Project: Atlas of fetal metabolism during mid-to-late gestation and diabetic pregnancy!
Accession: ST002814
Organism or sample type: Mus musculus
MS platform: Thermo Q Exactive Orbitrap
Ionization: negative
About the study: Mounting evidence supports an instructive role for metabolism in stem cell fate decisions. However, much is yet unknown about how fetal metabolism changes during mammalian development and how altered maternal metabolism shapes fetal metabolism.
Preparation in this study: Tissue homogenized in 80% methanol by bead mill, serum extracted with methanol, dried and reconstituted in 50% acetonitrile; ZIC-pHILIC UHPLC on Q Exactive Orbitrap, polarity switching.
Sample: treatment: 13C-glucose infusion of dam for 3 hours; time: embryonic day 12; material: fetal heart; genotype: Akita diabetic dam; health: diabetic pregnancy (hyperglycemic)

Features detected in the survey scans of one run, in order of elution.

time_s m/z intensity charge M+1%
314 189.0392 1.9e5 - -
314 155.0335 1.3e5 - -
314 284.0145 8.6e4 - -
314 337.0434 7.0e4 - -
314 425.1084 6.4e4 - -
314 192.0322 6.2e4 - -
314 404.1662 3.3e4 - -
314 185.0207 2.9e4 - -
314 209.0230 1.7e4 - -
314 203.0502 1.5e4 - -
318 344.0741 1.3e5 - -
318 346.0897 1.2e5 - -
318 80.9726 9.8e4 - -
318 403.1112 8.8e4 - -
318 130.0495 7.8e4 - -
318 374.0019 6.3e4 - -
318 155.0448 4.7e4 - -
318 368.0716 3.9e4 - -
318 158.0445 3.2e4 - -
318 337.0797 3.1e4 - -
318 437.1681 2.8e4 - -
318 126.9857 2.7e4 - -
318 136.9899 1.7e4 - -
318 156.9419 1.4e4 - -
318 175.0236 1.3e4 - -
321 182.9358 1.1e5 - -
321 102.0182 1.1e5 - -
321 389.0846 7.4e4 - -
321 399.1164 6.3e4 - -
321 422.1420 5.6e4 - -
321 537.0873 4.9e4 - -
321 569.1627 4.8e4 1 51
321 393.1157 3.9e4 - -
321 184.9327 3.7e4 - -
321 355.0545 3.1e4 - -
321 182.9288 3.1e4 - -
321 339.0590 2.9e4 - -
321 390.0789 2.8e4 - -
321 377.0358 2.6e4 - -
321 121.0492 2.4e4 - -
321 127.0386 2.2e4 - -
321 388.1173 2.0e4 - -
321 236.1729 1.4e4 - -
324 325.0354 1.7e5 - -
324 199.0235 1.5e5 - -
324 259.1292 1.0e5 - -
324 632.1495 9.9e4 1 18
324 399.0600 8.5e4 - -
324 302.0142 8.0e4 - -
324 199.0207 6.7e4 - -
324 437.0388 6.5e4 - -
324 137.0342 6.3e4 - -
324 429.0487 5.3e4 - -
324 293.1137 4.8e4 - -
324 203.0295 4.3e4 - -
324 224.0590 3.2e4 - -
324 99.0070 2.6e4 - -
324 278.0695 2.5e4 - -
324 262.0135 2.3e4 - -
324 190.0347 2.1e4 - -
324 615.0148 2.1e4 - -
324 459.1738 1.8e4 - -
324 393.0798 1.7e4 - -
324 510.0447 1.6e4 - -
324 88.0026 1.3e4 - -
327 75.0073 1.9e5 - -
327 503.0547 1.9e5 1 18
327 225.0330 1.5e5 - -
327 187.0598 1.4e5 1 13
327 633.1741 1.2e5 1 25
327 406.0707 1.2e5 - -
327 607.1118 9.2e4 - -
327 163.0598 7.9e4 - -
327 599.1255 7.2e4 - -
327 236.9925 6.8e4 - -
327 78.9570 6.1e4 - -
327 425.0780 6.0e4 - -
327 323.0198 5.8e4 - -
327 459.0482 5.4e4 - -
327 99.7708 4.7e4 - -
327 502.0585 4.3e4 - -
327 229.1070 4.1e4 - -
327 164.0916 3.9e4 - -
327 810.2139 3.6e4 - -
327 438.1371 3.5e4 - -
327 511.0407 3.3e4 - -
327 829.1378 3.0e4 - -
327 387.1053 2.5e4 - -
327 618.1546 2.3e4 - -
327 630.1753 2.2e4 - -
327 203.0547 1.6e4 - -
327 230.1026 1.6e4 - -
327 865.1145 1.6e4 - -
327 79.9649 1.5e4 - -
330 199.0461 2.8e5 - -
330 610.1684 2.7e5 1 17
330 399.0528 1.7e5 - -
330 80.9728 1.6e5 - -
330 199.1123 1.6e5 - -
330 199.0167 1.3e5 - -
330 434.1586 1.2e5 1 16
330 443.0451 1.2e5 1 17
330 643.0899 1.2e5 1 20
330 242.0773 1.0e5 - -
330 629.0939 8.5e4 - -
330 298.9622 8.2e4 - -
330 199.0509 7.7e4 - -
330 199.0576 7.6e4 - -
330 146.0808 7.4e4 - -
330 637.0800 7.1e4 - -
330 832.1955 7.0e4 1 30
330 843.1342 6.8e4 - -
330 821.1517 6.5e4 - -
330 399.1593 4.4e4 - -
330 217.1071 3.8e4 - -
330 277.0141 3.5e4 - -
330 297.0138 3.3e4 - -
330 854.1760 2.9e4 - -
330 485.0444 2.6e4 - -
330 821.2569 2.6e4 - -
330 239.0166 2.5e4 - -
330 634.2030 2.3e4 - -
330 180.0322 2.2e4 - -
330 166.0215 2.2e4 - -
330 238.0928 2.1e4 - -
334 199.0547 9.1e4 - -
334 182.9709 7.4e4 - -
334 105.0542 3.2e4 - -
334 317.0174 2.9e4 - -
334 157.0241 2.7e4 - -
334 659.0617 2.6e4 - -
334 613.1523 2.4e4 - -
334 156.1016 2.3e4 - -
334 198.8128 2.1e4 - -
334 814.2054 1.7e4 - -
334 428.0525 1.7e4 - -
334 70.2423 1.5e4 - -
337 632.1709 2.8e5 - -
337 85.0280 1.6e5 - -
337 198.9607 1.6e5 - -
337 199.1093 1.5e5 - -
337 265.0088 1.2e5 - -
337 182.9543 8.0e4 - -
337 99.0071 7.7e4 - -
337 254.9944 6.3e4 - -
337 391.0313 4.9e4 - -
337 183.0284 4.8e4 - -
337 116.0835 4.5e4 - -
337 398.0531 3.6e4 - -
337 184.9888 3.5e4 - -
337 433.0194 3.2e4 - -
337 261.0051 2.8e4 - -
337 184.9514 2.7e4 - -
337 510.1490 2.6e4 - -
337 459.0202 2.3e4 - -
337 261.1488 2.2e4 - -
337 254.5709 2.1e4 - -
337 213.1848 1.7e4 - -
337 418.1817 1.6e4 - -
337 219.0763 1.5e4 - -
337 204.0293 1.3e4 - -
340 199.0645 2.8e5 - -
340 199.0042 2.4e5 - -
340 115.0022 7.8e4 - -
340 128.0702 6.9e4 - -
340 190.0708 5.9e4 - -
340 182.8968 5.3e4 - -
340 413.0452 5.1e4 - -
340 621.2111 3.7e4 - -
340 432.1058 3.6e4 - -
340 324.0515 3.5e4 - -
340 129.0335 3.5e4 - -
340 182.9458 3.0e4 - -
340 324.9924 2.9e4 - -
340 379.9913 2.6e4 - -
340 230.9854 2.4e4 - -
340 224.0819 2.4e4 - -
340 514.0974 2.4e4 - -
340 465.0267 2.4e4 - -
340 172.9970 2.2e4 - -
340 654.1318 2.0e4 - -
340 193.0708 1.8e4 - -
340 276.9854 1.6e4 - -
343 433.1214 2.5e5 1 15
343 576.1614 1.6e5 1 22
343 199.0479 1.5e5 - -
343 380.9876 1.0e5 - -
343 388.0802 9.9e4 - -
343 261.0114 8.5e4 - -
343 420.1263 6.4e4 - -
343 217.0707 4.9e4 - -
343 150.0407 4.6e4 - -
343 191.0260 4.1e4 - -
343 116.0585 3.6e4 - -
343 435.0880 3.5e4 - -
343 326.9828 2.9e4 - -
343 286.9908 2.8e4 - -
343 379.1001 2.6e4 - -
343 373.1006 2.5e4 - -
343 305.0009 2.5e4 - -
343 208.0273 2.2e4 - -
343 510.9574 2.2e4 - -
343 111.0073 2.1e4 - -
343 182.9790 2.1e4 - -
343 346.0333 1.9e4 - -
343 109.0046 1.8e4 - -
343 133.0168 1.6e4 - -
346 293.9964 9.4e4 - -
346 450.9787 6.6e4 - -
346 190.9902 5.8e4 - -
346 351.0700 4.8e4 - -
346 371.9735 4.7e4 - -
346 116.0564 3.8e4 - -
346 598.1437 3.4e4 - -
346 129.0017 2.9e4 - -
346 329.0869 2.9e4 - -
346 267.0505 2.7e4 - -
346 231.1228 2.3e4 - -
346 280.0678 2.2e4 - -
346 402.1061 2.2e4 - -
346 265.0435 1.9e4 - -
346 182.9770 1.9e4 - -
346 349.0895 1.9e4 - -
346 143.0111 1.7e4 - -
346 100.0025 1.2e4 - -
349 372.9696 1.7e5 1 18
349 137.9852 1.5e5 - -
349 152.9944 1.2e5 - -
349 173.0554 1.1e5 - -
349 233.0769 9.8e4 - -
349 189.0755 7.8e4 - -
349 215.0550 7.6e4 - -
349 143.0448 5.2e4 - -
349 155.0104 4.6e4 - -
349 93.0437 4.4e4 - -
349 94.9915 2.9e4 - -
349 364.9838 2.6e4 - -
349 213.0007 2.3e4 - -
349 245.0659 2.1e4 - -
349 186.0757 2.0e4 - -
349 166.0470 2.0e4 - -
349 279.0979 2.0e4 - -
349 114.9566 1.9e4 - -
349 220.0816 1.9e4 - -
349 233.1022 1.7e4 - -
353 480.1389 2.5e5 1 16
353 239.5658 2.0e5 2 19
353 206.0457 1.6e5 - -
353 122.9743 1.6e5 - -
353 152.5332 8.9e4 - -
353 398.0991 7.9e4 - -
353 122.9661 7.0e4 - -
353 165.0754 6.8e4 - -
353 265.1473 5.4e4 - -
353 258.9202 4.9e4 - -
353 116.9270 4.8e4 - -
353 114.0397 4.7e4 - -
353 230.0095 4.5e4 - -
353 185.0557 3.5e4 - -
353 336.8975 3.0e4 - -
353 182.9963 3.0e4 - -
353 350.0391 2.9e4 - -
353 296.0727 2.9e4 - -
353 134.9716 2.8e4 - -
353 188.9381 2.7e4 - -
353 166.0604 2.5e4 - -
353 587.2045 2.4e4 - -
353 220.9354 1.9e4 - -
353 421.1675 1.9e4 - -
353 138.9401 1.9e4 - -
353 288.0570 1.9e4 - -
353 609.1864 1.9e4 - -
353 126.0017 1.8e4 - -
353 312.0103 1.6e4 - -
353 326.1868 1.3e4 - -
356 192.0866 1.3e5 - -
356 250.0359 1.2e5 - -
356 151.0247 1.2e5 - -
356 377.1400 5.9e4 - -
356 184.9667 5.7e4 - -
356 114.0588 4.9e4 - -
356 154.0471 4.2e4 - -
356 391.5703 4.2e4 - -
356 238.0300 3.7e4 - -
356 502.1208 3.6e4 - -
356 276.9309 3.6e4 - -
356 235.9527 3.5e4 - -
356 290.0285 3.5e4 - -
356 288.0206 3.2e4 - -
356 215.0464 3.0e4 - -
356 298.9129 2.8e4 - -
356 272.0180 2.5e4 - -
356 355.0968 2.2e4 - -
356 325.1429 2.0e4 - -
356 194.9390 1.8e4 - -
356 134.9597 1.7e4 - -
356 172.0455 1.6e4 - -
356 209.0895 1.5e4 - -
359 168.0765 1.9e5 - -
359 784.1480 1.2e5 1 31
359 140.9849 1.0e5 - -
359 182.9552 6.9e4 - -
359 152.0008 5.4e4 - -
359 154.9459 4.7e4 - -
359 232.9237 3.5e4 - -
359 374.1019 3.1e4 - -
359 406.9008 3.1e4 - -
359 174.9534 3.0e4 - -
359 188.0231 2.9e4 - -
359 343.0622 2.6e4 - -
359 140.9767 2.6e4 - -
359 193.0496 2.4e4 - -
359 253.9951 2.2e4 - -
359 166.9561 2.0e4 - -
359 266.0104 2.0e4 - -
359 208.9337 1.9e4 - -
359 225.0542 1.9e4 - -
359 298.0593 1.7e4 - -
359 148.0601 1.7e4 - -
359 202.0710 1.7e4 - -
359 455.0957 1.7e4 - -
359 249.0608 1.6e4 - -
359 253.0186 1.6e4 - -
359 221.0592 1.5e4 - -
359 806.1295 1.3e4 - -
362 179.0338 2.2e5 - -
362 170.9956 2.0e5 - -
362 192.0500 1.1e5 - -
362 420.1434 1.1e5 1 17
362 187.1075 9.9e4 - -
362 182.9909 9.1e4 - -
362 354.0309 8.8e4 - -
362 114.0677 8.2e4 - -
362 177.0393 8.0e4 - -
362 182.9382 6.9e4 - -
362 413.1353 6.5e4 - -
362 282.0836 5.6e4 - -
362 114.0513 4.8e4 - -
362 173.9564 3.7e4 - -
362 341.2182 2.3e4 - -
362 115.0516 2.2e4 - -
362 310.1290 2.2e4 - -
362 302.1349 2.1e4 - -
362 208.0815 1.7e4 - -
362 139.0135 1.6e4 - -
365 383.1213 1.7e5 - -
365 300.0386 9.4e4 - -
365 212.0223 7.3e4 - -
365 242.0407 7.3e4 - -
365 302.0168 7.1e4 - -
365 175.0713 4.4e4 - -
365 218.0214 3.8e4 - -
365 152.0199 3.6e4 - -
365 226.0381 3.2e4 - -
365 180.0913 2.8e4 - -
365 242.1026 2.8e4 - -
365 200.0223 2.6e4 - -
365 246.0213 2.3e4 - -
365 301.0204 2.2e4 - -
365 163.0387 2.2e4 - -
365 170.0810 2.1e4 - -
365 404.1123 2.1e4 - -
365 263.0766 2.1e4 - -
365 264.1082 2.0e4 - -
365 236.0233 1.9e4 - -
365 297.2426 1.8e4 - -
365 254.0331 1.8e4 - -
365 245.1024 1.8e4 - -
365 358.1069 1.7e4 - -
365 386.1812 1.6e4 - -
365 255.0343 1.6e4 - -
368 131.0448 1.2e5 - -
368 88.0389 1.2e5 - -
368 224.0393 1.1e5 - -
368 215.0914 1.1e5 - -
368 171.0762 6.6e4 - -
368 185.0805 6.5e4 - -
368 114.0409 6.4e4 - -
368 280.1201 5.7e4 - -
368 552.2579 4.7e4 - -
368 222.0432 4.5e4 - -
368 234.0782 4.5e4 - -
368 379.1166 4.3e4 - -
368 320.0785 4.1e4 - -
368 154.0243 3.9e4 - -
368 278.1044 3.6e4 - -
368 399.0951 3.6e4 - -
368 205.0817 3.4e4 - -
368 146.0615 3.2e4 - -
368 114.0697 3.1e4 - -
368 244.1181 2.6e4 - -
368 326.0613 2.3e4 - -
368 189.0393 2.1e4 - -
368 233.0658 2.1e4 - -
368 176.0229 2.1e4 - -
368 160.0452 2.0e4 - -
368 242.1138 2.0e4 - -
368 141.0907 1.9e4 - -
368 171.0188 1.4e4 - -
368 107.9327 1.2e4 - -
